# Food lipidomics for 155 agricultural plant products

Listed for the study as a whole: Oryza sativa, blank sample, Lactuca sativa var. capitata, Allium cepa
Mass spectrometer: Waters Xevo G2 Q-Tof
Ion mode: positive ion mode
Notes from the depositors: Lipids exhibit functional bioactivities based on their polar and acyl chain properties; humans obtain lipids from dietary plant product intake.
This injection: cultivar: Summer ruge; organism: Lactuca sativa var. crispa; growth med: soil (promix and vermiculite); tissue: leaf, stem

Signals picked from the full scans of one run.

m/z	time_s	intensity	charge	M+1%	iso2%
574.362	108	7.0e2	-	-	-
617.417	108	5.5e2	-	-	-
510.276	108	3.4e2	-	-	-
518.337	109	1.2e3	-	-	-
532.355	109	1.1e3	1	25	-
752.406	109	6.7e2	-	-	-
672.420	110	1.4e3	-	-	-
534.369	110	3.8e2	-	-	-
999.809	110	1.2e3	-	-	-
1326.748	110	1.1e3	3	284	-
1000.330	110	3.8e2	-	-	-
998.810	111	9.5e2	-	-	-
745.398	111	7.3e2	-	-	-
991.035	111	3.6e2	-	-	-
197.001	111	4.3e2	-	-	-
149.024	111	5.9e2	-	-	-
615.241	111	3.5e2	-	-	-
999.794	112	9.0e2	-	-	-
181.120	112	4.1e2	-	-	-
149.925	112	3.4e2	-	-	-
616.419	112	5.6e2	-	-	-
539.326	112	4.9e2	-	-	-
633.405	112	8.7e2	-	-	-
740.455	112	6.5e2	-	-	-
996.537	112	5.5e2	-	-	-
601.423	112	1.2e3	-	-	-
616.406	112	5.9e2	-	-	-
520.347	112	5.1e2	-	-	-
188.958	113	9.5e2	-	-	-
299.261	113	3.5e2	-	-	-
207.163	113	3.4e2	-	-	-
407.286	113	3.2e2	-	-	-
149.933	113	8.5e2	-	-	-
355.285	113	7.3e2	-	-	-
600.416	113	7.1e2	-	-	-
584.416	113	5.6e2	-	-	-
534.362	113	5.6e2	-	-	-
616.395	113	4.9e2	-	-	-
355.279	113	6.5e2	-	-	-
539.319	113	6.5e2	-	-	-
